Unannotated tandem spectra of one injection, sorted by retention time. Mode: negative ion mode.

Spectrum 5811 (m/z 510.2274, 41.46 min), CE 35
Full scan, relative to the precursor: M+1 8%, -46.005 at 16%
m=464.2703 i=100
m=492.4334 i=18
m=491.3697 i=18
m=348.1879 i=13
m=347.2904 i=12
m=175.0202 i=5
m=252.2816 i=5
m=465.9522 i=4
m=193.0634 i=4
m=335.1984 i=4
m=392.2191 i=3
m=480.4352 i=3
m=420.2848 i=3
m=462.4571 i=3
m=490.2619 i=3
m=391.1234 i=3

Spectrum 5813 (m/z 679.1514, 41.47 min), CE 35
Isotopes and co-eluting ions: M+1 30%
m=505.2867 i=100
m=519.2768 i=75
m=523.3002 i=45
m=357.2333 i=38
m=663.5067 i=35
m=433.2095 i=16
m=459.3164 i=15
m=361.1842 i=13
m=621.4033 i=12
m=662.5000 i=11
m=591.4850 i=11
m=405.1301 i=9
m=636.7358 i=9
m=475.0836 i=9
m=619.5764 i=6
m=487.4018 i=5
m=473.2639 i=5
m=645.2781 i=4
m=577.2863 i=3

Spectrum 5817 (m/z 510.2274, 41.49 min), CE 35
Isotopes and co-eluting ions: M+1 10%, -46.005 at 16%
m=464.2678 i=100
m=491.5871 i=8
m=463.4254 i=7
m=348.2441 i=6
m=466.1803 i=4
m=347.2843 i=4
m=462.3062 i=3

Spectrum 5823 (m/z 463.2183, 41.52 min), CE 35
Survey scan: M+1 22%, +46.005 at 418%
m=148.9480 i=100
m=331.3182 i=51
m=301.3029 i=42
m=293.1162 i=37
m=190.9941 i=26
m=160.9656 i=22
m=178.8947 i=20
m=220.9061 i=13
m=251.1008 i=11
m=283.1552 i=11
m=445.4711 i=10
m=233.0549 i=9
m=391.1704 i=7
m=295.0965 i=7
m=417.4730 i=7
m=263.0687 i=6
m=448.1190 i=6
m=375.2813 i=5
m=364.9929 i=5
m=401.3870 i=5
m=369.1801 i=5
m=341.3115 i=4
m=152.8848 i=3

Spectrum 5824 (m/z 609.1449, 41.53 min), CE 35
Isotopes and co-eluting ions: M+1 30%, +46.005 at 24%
m=285.0573 i=100
m=271.0801 i=20
m=284.0814 i=16
m=327.1861 i=14
m=447.2269 i=8
m=257.0344 i=7
m=255.0984 i=5
m=590.5268 i=4

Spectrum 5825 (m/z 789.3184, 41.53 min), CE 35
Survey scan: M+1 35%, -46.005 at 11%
m=325.1765 i=100
m=745.3320 i=36
m=627.1974 i=33
m=744.5636 i=31
m=326.2016 i=20
m=743.9393 i=18
m=770.4960 i=17
m=771.3691 i=14
m=725.3178 i=13
m=519.2374 i=12
m=703.4614 i=10
m=729.3996 i=10
m=667.3620 i=9
m=608.4374 i=8
m=668.1431 i=8
m=454.1973 i=7
m=563.4776 i=7
m=669.4321 i=6
m=757.4005 i=6
m=365.0648 i=5
m=613.4250 i=5
m=371.3383 i=5
m=768.5093 i=5
m=638.4861 i=4
m=743.1460 i=4
m=478.2991 i=4
m=583.1827 i=4
m=550.3860 i=4

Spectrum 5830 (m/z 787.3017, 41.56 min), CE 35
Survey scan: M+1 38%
m=743.3439 i=100
m=325.1712 i=92
m=742.3177 i=57
m=769.4515 i=35
m=461.3646 i=10
m=699.1266 i=10
m=621.3249 i=9
m=625.3862 i=8
m=665.3485 i=8
m=597.1993 i=6
m=697.4276 i=5
m=575.5428 i=5
m=333.2673 i=4
m=725.4554 i=4
m=655.3483 i=4
m=767.0759 i=4
m=706.0302 i=4
m=726.7304 i=4
m=269.7584 i=4
m=631.1296 i=4
m=740.7374 i=3
m=700.2173 i=3
m=701.6180 i=3
m=345.3672 i=3
m=678.9172 i=3
m=465.0709 i=3
m=543.4338 i=3
m=588.1785 i=3

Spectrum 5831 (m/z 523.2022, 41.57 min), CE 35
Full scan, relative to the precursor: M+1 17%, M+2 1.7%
m=361.2219 i=100
m=199.1375 i=39
m=301.1622 i=16
m=271.0584 i=6
m=155.1721 i=5
m=241.0243 i=5

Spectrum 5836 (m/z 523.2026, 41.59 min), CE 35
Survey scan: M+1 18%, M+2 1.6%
m=361.2014 i=100
m=199.1110 i=44
m=301.1406 i=21
m=271.0367 i=6
m=155.0226 i=5
m=241.1006 i=3

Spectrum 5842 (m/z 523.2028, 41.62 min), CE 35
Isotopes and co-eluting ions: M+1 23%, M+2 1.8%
m=361.1398 i=100
m=199.1026 i=45
m=301.1993 i=23
m=271.0635 i=6
m=241.1642 i=5
m=155.1046 i=4

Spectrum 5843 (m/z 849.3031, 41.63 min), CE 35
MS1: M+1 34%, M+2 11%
m=523.2011 i=100
m=325.1100 i=7
m=812.7664 i=6
m=325.9894 i=5
m=805.2593 i=4
m=471.2504 i=4
m=763.7669 i=4
m=515.1661 i=4
m=758.0579 i=4
m=786.5281 i=4
m=673.4021 i=4
m=804.4177 i=3
m=303.0532 i=3

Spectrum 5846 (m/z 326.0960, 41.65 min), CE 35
m=164.0811 i=100
m=163.0850 i=77
m=120.0070 i=56
m=160.9678 i=49
m=118.9595 i=40
m=162.1319 i=35
m=100.9106 i=16
m=112.9911 i=12
m=158.9701 i=9
m=101.9420 i=7
m=113.9988 i=5
m=160.0169 i=4
m=143.0253 i=4

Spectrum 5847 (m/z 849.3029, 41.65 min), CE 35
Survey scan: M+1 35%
m=523.2075 i=100
m=325.1576 i=17
m=805.3091 i=13
m=830.2087 i=8
m=687.4376 i=6
m=672.8162 i=5
m=831.0264 i=4
m=505.1750 i=4
m=729.4931 i=4
m=831.7441 i=4
m=515.3870 i=3
m=804.1360 i=3
m=549.4708 i=3
m=707.3038 i=3

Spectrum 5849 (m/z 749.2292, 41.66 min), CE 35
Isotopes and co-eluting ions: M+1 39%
m=325.1005 i=100
m=705.3984 i=7
m=587.3277 i=7
m=731.4966 i=4
m=563.0115 i=4

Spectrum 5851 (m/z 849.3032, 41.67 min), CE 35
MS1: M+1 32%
m=523.2022 i=100
m=325.1814 i=15
m=447.1257 i=4
m=507.3801 i=4
m=763.4396 i=4
m=729.3242 i=3
m=805.3865 i=3
m=457.3726 i=3
m=691.6853 i=3

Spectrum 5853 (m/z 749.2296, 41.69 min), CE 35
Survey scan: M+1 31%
m=325.1385 i=100
m=587.4122 i=6

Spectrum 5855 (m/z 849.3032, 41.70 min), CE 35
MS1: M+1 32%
m=523.2593 i=100
m=524.2484 i=41
m=764.3304 i=40
m=325.1145 i=37
m=691.4058 i=21
m=832.2278 i=20
m=525.3780 i=20
m=526.5762 i=18
m=673.6229 i=13
m=831.4174 i=13
m=806.3487 i=12
m=515.0670 i=11
m=728.3873 i=11
m=688.2415 i=10
m=751.3597 i=9
m=803.8610 i=9
m=326.2571 i=8
m=756.3512 i=8
m=485.4070 i=7
m=771.9529 i=7
m=536.2219 i=7
m=805.2346 i=6
m=730.5552 i=5
m=534.2147 i=5
m=609.2447 i=5
m=446.8553 i=4
m=790.4964 i=4
m=636.4931 i=4

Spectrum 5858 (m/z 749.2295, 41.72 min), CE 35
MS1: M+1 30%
m=325.2074 i=100
m=587.4341 i=11
m=704.8939 i=6
m=399.2216 i=5
m=569.2065 i=3
m=731.1967 i=3

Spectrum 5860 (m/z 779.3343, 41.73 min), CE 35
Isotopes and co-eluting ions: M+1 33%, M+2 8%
m=325.1621 i=100
m=603.4460 i=85
m=719.4758 i=45
m=735.3091 i=40
m=617.3936 i=36
m=616.2714 i=22
m=743.4836 i=22
m=688.2783 i=19
m=761.3974 i=18
m=571.2025 i=17
m=300.9634 i=15
m=615.2647 i=15
m=452.2762 i=12
m=691.5837 i=11
m=742.8107 i=10
m=593.3162 i=9
m=718.5431 i=8
m=657.1281 i=8
m=348.3522 i=6
m=453.1279 i=6
m=466.6975 i=6
m=663.6108 i=6
m=283.0526 i=6
m=602.7994 i=6
m=648.9634 i=6
m=659.4186 i=5
m=281.1945 i=5
m=622.6121 i=5

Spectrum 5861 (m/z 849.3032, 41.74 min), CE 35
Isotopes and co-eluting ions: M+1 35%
m=764.0496 i=100
m=325.1204 i=90
m=523.2468 i=74
m=524.0489 i=69
m=515.2679 i=51
m=805.5466 i=50
m=832.2447 i=31
m=733.4818 i=31
m=471.2353 i=26
m=687.5693 i=25
m=806.2175 i=21
m=789.4045 i=20
m=831.5684 i=19
m=760.5941 i=17
m=787.5336 i=15
m=718.7715 i=14
m=501.2446 i=13
m=761.6359 i=13
m=830.0138 i=11
m=417.2745 i=11
m=275.1523 i=11
m=685.1468 i=10
m=643.3875 i=10
m=516.3500 i=10
m=741.5966 i=9
m=469.0889 i=9
m=448.1151 i=9
m=770.2073 i=8

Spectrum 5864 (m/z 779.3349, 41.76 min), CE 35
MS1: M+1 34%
m=325.2003 i=100
m=615.1283 i=36
m=761.3130 i=35
m=735.4361 i=29
m=603.5313 i=27
m=743.4254 i=19
m=301.1600 i=17
m=617.2255 i=11
m=719.3253 i=10
m=688.2960 i=8
m=691.4961 i=7
m=571.4255 i=7
m=616.4636 i=6
m=659.2822 i=6
m=718.4954 i=6
m=689.3946 i=5
m=593.5533 i=5
m=415.4020 i=5
m=717.5315 i=5
m=487.6643 i=5
m=449.0725 i=4
m=725.4694 i=4
m=736.2698 i=4
m=613.1231 i=3

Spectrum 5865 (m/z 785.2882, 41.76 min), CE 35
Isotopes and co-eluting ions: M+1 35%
m=767.5452 i=100
m=741.2986 i=92
m=461.2451 i=67
m=325.1821 i=62
m=740.3370 i=60
m=459.0796 i=54
m=663.2921 i=39
m=623.3447 i=31
m=765.4535 i=30
m=766.7389 i=26
m=609.3776 i=26
m=456.8762 i=23
m=641.1583 i=23
m=605.3533 i=22
m=414.9938 i=21
m=695.2344 i=21
m=537.1677 i=20
m=561.0026 i=19
m=359.3007 i=18
m=665.6191 i=17
m=651.3309 i=17
m=694.4715 i=15
m=751.9703 i=15
m=285.0308 i=14
m=667.4344 i=14
m=288.3491 i=14
m=723.5535 i=13
m=440.2595 i=13

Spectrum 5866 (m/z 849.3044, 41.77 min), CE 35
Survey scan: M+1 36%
m=325.1747 i=100
m=523.2001 i=100
m=764.2331 i=92
m=524.3586 i=65
m=732.0147 i=43
m=806.1467 i=30
m=447.2997 i=25
m=537.5558 i=25
m=757.2880 i=24
m=767.5005 i=24
m=688.2828 i=24
m=500.8753 i=22
m=516.3574 i=20
m=471.2010 i=19
m=788.5659 i=16
m=789.7040 i=16
m=831.3350 i=15
m=832.2125 i=15
m=715.1645 i=13
m=698.2458 i=12
m=370.2342 i=12
m=728.2303 i=10
m=492.0438 i=10
m=551.9609 i=9
m=719.4487 i=9
m=818.5814 i=9
m=649.5104 i=8
m=525.2669 i=8

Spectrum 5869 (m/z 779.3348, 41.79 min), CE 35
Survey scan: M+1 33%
m=325.2229 i=100
m=615.3293 i=21
m=718.2828 i=19
m=603.3569 i=17
m=761.2180 i=14
m=735.3654 i=14
m=616.3227 i=10
m=689.6284 i=10
m=688.5884 i=9
m=719.3896 i=9
m=300.9903 i=8
m=453.4694 i=7
m=742.5733 i=6
m=725.4049 i=6
m=599.3121 i=6
m=539.1725 i=5
m=743.3210 i=4
m=617.6373 i=4
m=335.3936 i=4
m=678.8767 i=4
m=724.5257 i=4
m=432.2830 i=4
m=417.2556 i=4
m=741.4619 i=3

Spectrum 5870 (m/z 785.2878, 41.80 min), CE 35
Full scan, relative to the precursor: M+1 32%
m=609.3321 i=100
m=767.6362 i=73
m=458.9057 i=71
m=766.9382 i=50
m=741.4191 i=41
m=461.4078 i=33
m=723.4888 i=27
m=605.4365 i=27
m=325.2385 i=25
m=663.0573 i=24
m=533.4960 i=24
m=309.1742 i=22
m=330.0635 i=21
m=555.2217 i=19
m=623.4819 i=19
m=731.6060 i=18
m=611.6412 i=18
m=457.3177 i=17
m=241.9280 i=16
m=543.4921 i=15
m=695.3948 i=15
m=679.1755 i=15
m=591.4797 i=14
m=647.4205 i=14
m=755.2872 i=14
m=247.0332 i=14
m=451.1889 i=13
m=724.1622 i=12

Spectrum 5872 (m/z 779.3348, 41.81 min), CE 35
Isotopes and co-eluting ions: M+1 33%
m=736.4172 i=100
m=762.5270 i=94
m=603.7723 i=84
m=737.8817 i=52
m=744.6750 i=50
m=594.6540 i=43
m=384.0128 i=41
m=720.4307 i=30
m=284.1827 i=28
m=674.4471 i=28
m=604.6795 i=26
m=694.4708 i=25
m=616.7077 i=22
m=326.3330 i=14
m=507.1614 i=14
m=733.4033 i=11
m=399.4811 i=9
m=416.3271 i=9
m=504.2844 i=9
m=618.2661 i=8
m=692.1453 i=8
m=700.6375 i=7
m=276.9770 i=7
m=765.0467 i=6
m=550.8472 i=6
m=288.9233 i=6
m=750.3967 i=5

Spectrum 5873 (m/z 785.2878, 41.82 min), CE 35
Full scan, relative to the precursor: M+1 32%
m=743.5289 i=100
m=767.2050 i=90
m=769.4276 i=67
m=325.2879 i=58
m=681.4461 i=36
m=611.3000 i=33
m=742.2737 i=30
m=461.2125 i=20
m=755.0123 i=19
m=621.5988 i=19
m=768.4337 i=17
m=563.3422 i=17
m=607.5438 i=16
m=650.9912 i=15
m=579.4824 i=13
m=483.4759 i=13
m=725.6601 i=12
m=359.3118 i=12
m=697.7076 i=12
m=639.2536 i=9
m=699.2053 i=9
m=369.3054 i=9
m=657.2312 i=8
m=615.1251 i=8
m=645.4938 i=8
m=447.4183 i=8
m=326.9727 i=8
m=665.4752 i=8

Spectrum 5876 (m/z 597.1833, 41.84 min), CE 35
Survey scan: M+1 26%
m=477.2624 i=100
m=357.1976 i=87
m=387.2256 i=62
m=417.2607 i=33
m=579.2043 i=17
m=459.2503 i=17
m=489.2158 i=11
m=507.1590 i=9
m=561.2966 i=3
m=471.2686 i=3

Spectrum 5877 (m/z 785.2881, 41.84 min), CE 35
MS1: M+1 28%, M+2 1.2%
m=767.4713 i=100
m=609.5359 i=57
m=457.2147 i=43
m=665.3005 i=42
m=459.2529 i=36
m=737.2708 i=27
m=473.0846 i=23
m=623.4537 i=21
m=579.2134 i=20
m=695.3455 i=18
m=455.5129 i=17
m=399.2229 i=16
m=641.4442 i=16
m=461.2798 i=16
m=605.3614 i=15
m=586.2287 i=13
m=553.3608 i=12
m=458.1273 i=12
m=447.2690 i=10
m=740.1968 i=10
m=391.3870 i=10
m=621.9691 i=9
m=577.5776 i=9
m=725.6020 i=9
m=755.1801 i=8
m=357.0391 i=8
m=631.4612 i=8
m=401.4890 i=7

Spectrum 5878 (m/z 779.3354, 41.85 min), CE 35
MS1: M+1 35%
m=454.3276 i=100
m=720.1769 i=81
m=744.4906 i=69
m=717.4905 i=61
m=617.5764 i=56
m=724.4602 i=49
m=604.6360 i=45
m=438.4479 i=43
m=630.2934 i=36
m=726.1566 i=35
m=702.1055 i=32
m=692.6548 i=28
m=566.1235 i=27
m=762.4360 i=25
m=734.3452 i=24
m=603.6393 i=23
m=415.0143 i=22
m=419.1266 i=21
m=282.2057 i=19
m=672.1893 i=19
m=504.2083 i=18
m=326.4016 i=17
m=618.2296 i=16
m=648.3159 i=15
m=314.0141 i=14
m=494.8530 i=14
m=658.5513 i=13
m=761.3083 i=13

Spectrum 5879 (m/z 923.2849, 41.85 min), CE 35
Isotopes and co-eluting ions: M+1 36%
m=325.3045 i=100
m=879.2614 i=89
m=801.3800 i=47
m=891.5075 i=34
m=437.0870 i=26
m=483.5746 i=25
m=513.5910 i=25
m=523.1699 i=22
m=904.7108 i=22
m=790.3502 i=20
m=610.6823 i=18
m=781.1865 i=18
m=725.4189 i=18
m=629.3078 i=17
m=746.5029 i=15
m=875.2579 i=13
m=758.0948 i=11
m=592.3349 i=11
m=836.3152 i=11
m=766.0474 i=11
m=596.0041 i=11
m=798.2678 i=11
m=761.3002 i=10
m=451.2603 i=10
m=477.4941 i=9
m=640.2252 i=9
m=797.3945 i=9
m=575.2598 i=9

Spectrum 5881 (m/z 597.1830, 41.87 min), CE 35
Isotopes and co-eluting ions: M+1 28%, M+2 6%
m=477.2409 i=100
m=357.1809 i=79
m=387.2170 i=66
m=417.2388 i=27
m=579.3182 i=19
m=459.3063 i=18
m=489.2115 i=15
m=507.2805 i=8

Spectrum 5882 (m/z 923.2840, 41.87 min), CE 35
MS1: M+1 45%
m=747.5879 i=100
m=504.3076 i=81
m=597.3018 i=74
m=879.3370 i=62
m=760.4453 i=56
m=746.2078 i=53
m=904.6682 i=53
m=842.0027 i=49
m=892.3466 i=47
m=596.3641 i=47
m=325.4051 i=45
m=761.4162 i=33
m=785.4825 i=32
m=684.3453 i=31
m=875.7272 i=29
m=358.2319 i=27
m=843.1926 i=24
m=713.3956 i=21
m=539.7775 i=20
m=803.0301 i=20
m=769.4793 i=19
m=490.4678 i=18
m=726.9911 i=14
m=893.4103 i=12
m=595.4103 i=11
m=765.3265 i=10
m=863.2376 i=10
m=711.1578 i=9

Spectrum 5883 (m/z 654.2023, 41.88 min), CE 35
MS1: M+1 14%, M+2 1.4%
m=636.3007 i=100
m=594.4521 i=44
m=610.4221 i=38
m=489.0040 i=30
m=624.1603 i=25
m=635.2193 i=24
m=637.4652 i=21
m=626.2285 i=20
m=478.1918 i=19
m=400.4212 i=18
m=326.1735 i=17
m=431.3070 i=14
m=458.4960 i=14
m=557.8664 i=13
m=582.3587 i=13
m=332.9112 i=12
m=505.1868 i=11
m=475.3703 i=11
m=488.1815 i=10
m=516.8568 i=10
m=551.2446 i=9
m=510.4984 i=9
m=492.2138 i=8
m=441.4092 i=7
m=542.4947 i=6
m=620.8581 i=6
m=490.0284 i=6
m=546.2076 i=6

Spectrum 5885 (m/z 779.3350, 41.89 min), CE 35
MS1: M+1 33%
m=604.3400 i=100
m=690.5284 i=69
m=642.3055 i=40
m=762.3058 i=31
m=722.1063 i=21
m=301.2453 i=20
m=744.6458 i=19
m=358.3259 i=18
m=454.0933 i=17
m=661.5273 i=16
m=313.0498 i=14
m=559.3674 i=14
m=497.2827 i=11
m=443.4081 i=11
m=448.4810 i=11
m=325.0580 i=11
m=746.5511 i=10
m=763.7132 i=9
m=229.9822 i=8
m=266.8517 i=8
m=716.4201 i=8
m=643.2981 i=8
m=617.5536 i=7
m=630.4459 i=5
m=691.9204 i=5
m=528.6415 i=5
m=743.5807 i=5

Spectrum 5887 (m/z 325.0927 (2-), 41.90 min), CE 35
m=163.0607 i=100
m=118.9430 i=53
m=160.9599 i=40
m=100.9433 i=10
m=113.0299 i=10
m=158.9667 i=6
m=142.9471 i=3

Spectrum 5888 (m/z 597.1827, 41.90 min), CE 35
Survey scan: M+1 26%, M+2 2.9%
m=477.1881 i=100
m=357.1670 i=86
m=387.1707 i=69
m=417.2096 i=22
m=579.3194 i=20
m=459.1951 i=17
m=489.3002 i=11
m=507.2903 i=9

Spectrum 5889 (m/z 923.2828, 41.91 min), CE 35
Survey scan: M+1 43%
m=761.5827 i=100
m=836.6526 i=73
m=878.0038 i=72
m=325.1570 i=69
m=905.5873 i=68
m=879.0556 i=65
m=887.7501 i=57
m=811.3376 i=47
m=583.4324 i=47
m=501.5397 i=47
m=892.4025 i=46
m=862.2841 i=41
m=557.4097 i=40
m=747.5518 i=39
m=585.5789 i=37
m=885.3243 i=30
m=904.8774 i=30
m=563.3242 i=26
m=627.8290 i=26
m=415.0706 i=26
m=886.2020 i=25
m=863.6317 i=25
m=467.7182 i=25
m=596.2812 i=24
m=745.6119 i=24
m=460.4854 i=21
m=800.5672 i=21
m=623.8866 i=20

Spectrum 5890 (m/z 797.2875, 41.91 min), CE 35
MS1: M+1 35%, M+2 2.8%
m=753.4942 i=100
m=711.2338 i=94
m=710.2672 i=77
m=752.8561 i=76
m=779.4003 i=44
m=677.4442 i=24
m=471.1858 i=23
m=633.0856 i=20
m=379.1498 i=18
m=737.3584 i=17
m=427.0667 i=16
m=778.3387 i=16
m=621.4415 i=16
m=675.4423 i=15
m=325.2103 i=14
m=547.7155 i=11
m=593.4213 i=10
m=676.4706 i=9
m=761.3665 i=9
m=619.4055 i=8
m=634.4951 i=8
m=765.3764 i=8
m=707.5960 i=7
m=660.4976 i=7
m=787.6857 i=6
m=355.6640 i=6
m=382.8715 i=6
m=472.1388 i=6

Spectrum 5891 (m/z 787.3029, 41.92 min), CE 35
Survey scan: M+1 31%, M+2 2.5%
m=769.5101 i=100
m=743.5202 i=48
m=325.2167 i=46
m=767.3764 i=42
m=742.9117 i=26
m=742.1777 i=21
m=611.3649 i=16
m=701.1394 i=16
m=681.5842 i=15
m=449.5466 i=15
m=285.3260 i=13
m=369.2440 i=13
m=768.6695 i=11
m=579.4539 i=10
m=715.5137 i=9
m=487.6790 i=8
m=669.3923 i=8
m=287.2488 i=8
m=651.6473 i=7
m=739.3880 i=7
m=508.9432 i=6
m=637.4792 i=6
m=443.0734 i=6
m=713.3764 i=6
m=701.9930 i=5
m=599.3067 i=5
m=269.1086 i=5
m=738.3404 i=5

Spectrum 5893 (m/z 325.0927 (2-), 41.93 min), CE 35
m=163.0360 i=100
m=119.0566 i=53
m=160.9496 i=45
m=158.9455 i=9
m=112.9442 i=9
m=100.9046 i=8
m=116.8867 i=4

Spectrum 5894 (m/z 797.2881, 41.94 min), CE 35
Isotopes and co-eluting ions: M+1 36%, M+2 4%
m=753.4901 i=100
m=711.2751 i=81
m=710.2916 i=65
m=779.2653 i=35
m=778.3520 i=32
m=752.6404 i=25
m=427.0847 i=25
m=676.4418 i=22
m=470.5276 i=22
m=621.6004 i=21
m=677.4395 i=18
m=379.0970 i=18
m=709.2466 i=15
m=651.3227 i=14
m=481.3065 i=12
m=521.5321 i=9
m=633.4056 i=9
m=735.6390 i=9
m=471.3220 i=8
m=764.9667 i=8
m=635.2681 i=8
m=617.4882 i=8
m=367.1732 i=7
m=634.5927 i=5
m=649.5883 i=5
m=675.4543 i=5
m=591.3326 i=5
m=716.8058 i=5

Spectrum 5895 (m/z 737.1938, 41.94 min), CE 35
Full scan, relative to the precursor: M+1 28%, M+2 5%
m=327.2510 i=100
m=339.1117 i=71
m=719.3078 i=60
m=575.3588 i=49
m=677.5145 i=27
m=645.6446 i=26
m=309.2516 i=26
m=693.5162 i=25
m=561.3059 i=23
m=564.4239 i=21
m=649.3771 i=21
m=635.6806 i=21
m=324.1962 i=19
m=557.3786 i=16
m=705.5274 i=12
m=547.2916 i=12
m=487.3206 i=12
m=355.1572 i=11
m=278.2194 i=10
m=335.1521 i=9
m=437.4683 i=9
m=701.3693 i=9
m=685.1643 i=9
m=663.3229 i=9
m=273.0923 i=8
m=674.5607 i=8
m=274.0283 i=7
m=691.0341 i=7

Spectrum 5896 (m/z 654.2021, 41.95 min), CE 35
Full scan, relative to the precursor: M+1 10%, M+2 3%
m=636.5424 i=100
m=635.6345 i=25
m=594.3363 i=21
m=463.4263 i=17
m=492.3612 i=16
m=576.8157 i=13
m=611.6790 i=12
m=617.6042 i=11
m=552.5012 i=10
m=591.6921 i=10
m=448.4589 i=9
m=610.2061 i=9
m=523.0997 i=8
m=320.2036 i=8
m=478.0381 i=8
m=458.1149 i=7
m=464.3593 i=7
m=534.5090 i=7
m=626.5382 i=7
m=350.2820 i=7
m=566.3839 i=7
m=456.1235 i=6
m=618.3848 i=5
m=573.3962 i=5
m=510.4039 i=5
m=580.6271 i=4
m=491.4565 i=4
m=538.4131 i=3

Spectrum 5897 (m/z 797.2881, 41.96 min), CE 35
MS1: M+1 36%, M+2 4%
m=637.2443 i=100
m=755.2072 i=56
m=623.4659 i=41
m=711.5660 i=39
m=677.3627 i=32
m=781.6021 i=30
m=325.1124 i=30
m=721.5576 i=29
m=733.5668 i=22
m=707.5074 i=22
m=461.6590 i=19
m=739.6272 i=17
m=622.6714 i=17
m=689.5007 i=16
m=709.2282 i=16
m=675.5472 i=16
m=473.1445 i=16
m=766.5842 i=15
m=595.0562 i=13
m=683.6079 i=13
m=713.3625 i=13
m=575.7734 i=12
m=681.4857 i=12
m=719.4764 i=12
m=601.3864 i=11
m=429.1590 i=10
m=284.2920 i=10
m=593.3930 i=10

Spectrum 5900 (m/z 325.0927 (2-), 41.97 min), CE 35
m=163.0011 i=100
m=118.9074 i=47
m=160.9229 i=35
m=100.9088 i=11
m=113.0227 i=11
m=158.9445 i=5

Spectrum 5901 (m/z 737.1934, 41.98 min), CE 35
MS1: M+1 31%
m=719.3203 i=100
m=327.3323 i=95
m=339.1905 i=78
m=309.3203 i=67
m=324.3638 i=46
m=575.3992 i=45
m=693.3266 i=36
m=663.2743 i=19
m=597.3606 i=15
m=645.5107 i=15
m=706.8954 i=14
m=421.4399 i=12
m=411.1096 i=12
m=593.2780 i=11
m=573.5303 i=11
m=653.3265 i=10
m=377.1042 i=10
m=525.4362 i=10
m=313.2736 i=10
m=450.6879 i=9
m=594.9594 i=9
m=617.3864 i=9
m=635.8149 i=9
m=669.4545 i=9
m=441.3826 i=9
m=499.3419 i=9
m=279.1513 i=8
m=543.6177 i=7

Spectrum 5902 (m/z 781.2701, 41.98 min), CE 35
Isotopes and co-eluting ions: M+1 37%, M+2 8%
m=737.3139 i=100
m=325.1268 i=72
m=604.8423 i=15
m=719.0581 i=11
m=721.1093 i=6
m=744.4393 i=6
m=619.5978 i=5
m=605.7687 i=5
m=761.4418 i=4
m=763.2905 i=4
m=609.4973 i=4
m=425.3177 i=4
m=617.0825 i=3

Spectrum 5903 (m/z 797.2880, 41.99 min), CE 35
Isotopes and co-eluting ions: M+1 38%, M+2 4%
m=623.3923 i=100
m=637.3089 i=57
m=325.2320 i=46
m=755.3801 i=34
m=713.2515 i=33
m=473.1953 i=28
m=780.4162 i=26
m=299.2166 i=24
m=429.1755 i=24
m=711.6468 i=23
m=781.4609 i=23
m=579.5797 i=18
m=678.8397 i=14
m=595.4763 i=13
m=763.4183 i=12
m=317.0500 i=12
m=543.4318 i=12
m=677.1492 i=11
m=635.4189 i=11
m=577.3729 i=10
m=739.2615 i=9
m=283.1250 i=7
m=507.3454 i=6
m=675.3006 i=6
m=605.5579 i=6
m=653.0804 i=5
m=764.6927 i=5
m=769.4479 i=5

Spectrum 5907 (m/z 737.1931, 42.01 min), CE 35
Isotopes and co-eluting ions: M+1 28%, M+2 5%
m=339.1042 i=100
m=719.4160 i=83
m=693.3028 i=62
m=561.4874 i=48
m=327.0293 i=37
m=309.3356 i=35
m=592.4344 i=27
m=631.1509 i=23
m=617.4655 i=23
m=575.2498 i=22
m=574.3485 i=19
m=367.2726 i=16
m=675.3126 i=16
m=411.1124 i=14
m=645.4365 i=14
m=701.5433 i=14
m=579.2576 i=13
m=289.1837 i=13
m=357.0357 i=13
m=587.3939 i=13
m=643.3040 i=12
m=573.4553 i=11
m=313.1755 i=11
m=379.2817 i=11
m=487.7015 i=11
m=261.3000 i=10
m=387.3113 i=10
m=399.4455 i=10

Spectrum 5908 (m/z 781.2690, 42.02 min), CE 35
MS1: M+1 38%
m=325.0943 i=100
m=737.2717 i=75
m=604.4050 i=6
m=605.5156 i=6
m=736.4374 i=5
m=326.2225 i=5
m=720.1658 i=4
m=695.2401 i=3
m=763.4484 i=3

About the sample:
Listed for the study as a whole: Petroselinum crispum, blank sample
Mass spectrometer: LTQ-FT (Thermo Fisher Scientific)
Sample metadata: tissue: shoot; treatment: cultivation shelf grown, 15N labeled; organism: Petroselinum crispum; cultivar: Paramount
Project: LC-MS analysis of parsley
